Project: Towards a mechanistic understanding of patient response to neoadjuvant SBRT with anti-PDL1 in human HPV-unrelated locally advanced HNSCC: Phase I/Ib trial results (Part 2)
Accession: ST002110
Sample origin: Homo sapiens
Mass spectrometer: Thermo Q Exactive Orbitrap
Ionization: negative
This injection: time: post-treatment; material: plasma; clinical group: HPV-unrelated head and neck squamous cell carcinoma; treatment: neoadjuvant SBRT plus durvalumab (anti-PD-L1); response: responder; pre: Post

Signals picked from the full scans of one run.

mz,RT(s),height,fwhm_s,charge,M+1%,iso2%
160.938,108,2.9e4,4,-,-,-
369.035,108,2.5e4,2,-,-,-
180.939,108,2.3e4,3,-,-,-
215.009,108,2.2e4,8,-,-,-
218.982,108,1.8e4,3,-,-,-
158.977,108,9.8e4,3,-,-,-
160.976,108,8.7e4,4,-,-,-
353.032,108,5.6e4,3,-,-,-
301.041,108,5.2e4,4,-,-,-
163.951,108,2.3e4,4,-,-,-
209.085,108,2.1e4,2,-,-,-
149.936,108,2.0e4,3,-,-,-
93.000,108,1.8e4,4,-,-,-
281.248,108,1.7e4,6,-,-,-
227.201,108,1.7e4,9,-,-,-
143.045,108,1.6e4,5,-,-,-
193.926,108,1.3e4,3,-,-,-
397.205,109,2.4e5,1,-,-,-
146.024,109,2.3e5,4,1,9,-
564.330,109,2.0e5,7,1,31,-
221.066,109,1.9e5,3,-,-,-
163.112,109,1.8e5,1,-,-,-
590.346,109,1.7e5,4,1,27,-
343.213,109,1.7e5,3,1,17,-
578.346,109,1.3e5,7,1,38,-
185.081,109,1.1e5,1,-,-,-
300.044,109,1.1e5,3,-,-,-
345.050,109,1.0e5,3,1,21,-
604.362,109,9.6e4,4,1,29,-
234.975,109,8.6e4,3,-,-,-
160.934,109,8.3e4,4,-,-,-
457.138,109,8.2e4,2,-,-,-
267.072,109,8.0e4,2,-,-,-
235.973,109,6.1e4,7,-,-,-
363.061,109,5.5e4,4,-,-,-
276.054,109,5.1e4,3,-,-,-
443.141,109,4.6e4,5,-,-,-
377.022,109,4.4e4,3,-,-,-
297.134,109,4.4e4,2,-,-,-
273.171,109,4.1e4,3,-,-,-
433.095,109,4.1e4,2,-,-,-
397.128,109,4.0e4,1,-,-,-
287.150,109,3.8e4,1,-,-,-
449.141,109,3.7e4,1,-,-,-
225.113,109,3.5e4,4,-,-,-
144.922,109,3.4e4,7,-,-,-
511.111,109,3.2e4,2,-,-,-
347.162,109,3.1e4,1,-,-,-
621.238,109,3.1e4,1,-,-,-
256.155,109,3.0e4,2,-,-,-
265.093,109,3.0e4,5,-,-,-
302.073,109,3.0e4,4,-,-,-
159.938,109,2.9e4,4,-,-,-
378.241,109,2.7e4,11,-,-,-
248.973,109,2.7e4,3,-,-,-
130.982,109,2.6e4,2,-,-,-
207.942,109,2.5e4,2,-,-,-
281.088,109,2.5e4,3,-,-,-
363.943,109,2.5e4,1,-,-,-
462.095,109,2.5e4,1,-,-,-
135.970,109,2.4e4,4,-,-,-
155.081,109,2.1e4,4,-,-,-
223.125,109,1.9e4,3,-,-,-
110.043,109,1.8e4,7,-,-,-
164.082,109,1.4e4,8,-,-,-
183.138,109,2.1e5,1,-,-,-
395.148,109,1.2e5,1,-,-,-
422.167,109,1.1e5,1,-,-,-
227.128,109,1.1e5,6,1,17,-
222.938,109,9.2e4,2,-,-,-
136.890,109,8.9e4,2,-,-,-
741.332,109,8.0e4,1,-,-,-
581.245,109,7.9e4,2,1,35,-
757.297,109,6.8e4,1,-,-,-
459.097,109,6.6e4,1,-,-,-
399.221,109,6.3e4,2,-,-,-
81.031,109,6.0e4,2,-,-,-
181.086,109,4.9e4,2,-,-,-
397.144,109,4.6e4,1,-,-,-
115.002,109,4.5e4,8,-,-,-
339.002,109,4.5e4,2,-,-,-
882.535,109,3.9e4,1,-,-,-
118.926,109,3.4e4,10,-,-,-
878.504,109,3.4e4,1,-,-,-
461.095,109,3.3e4,1,-,-,-
198.839,109,2.9e4,3,-,-,-
135.893,109,2.9e4,2,-,-,-
904.519,109,2.7e4,1,-,-,-
153.867,109,2.4e4,1,-,-,-
317.160,109,2.2e4,2,-,-,-
132.867,109,2.0e4,3,-,-,-
211.921,109,1.8e4,3,-,-,-
297.171,109,1.6e4,7,-,-,-
220.941,109,1.3e5,2,-,-,-
303.145,109,2.7e4,4,-,-,-
244.908,110,1.9e5,2,-,-,-
246.905,110,1.8e5,2,-,-,-
188.071,110,1.1e5,2,-,-,-
240.095,110,7.8e4,1,-,-,-
165.091,110,6.7e4,3,-,-,-
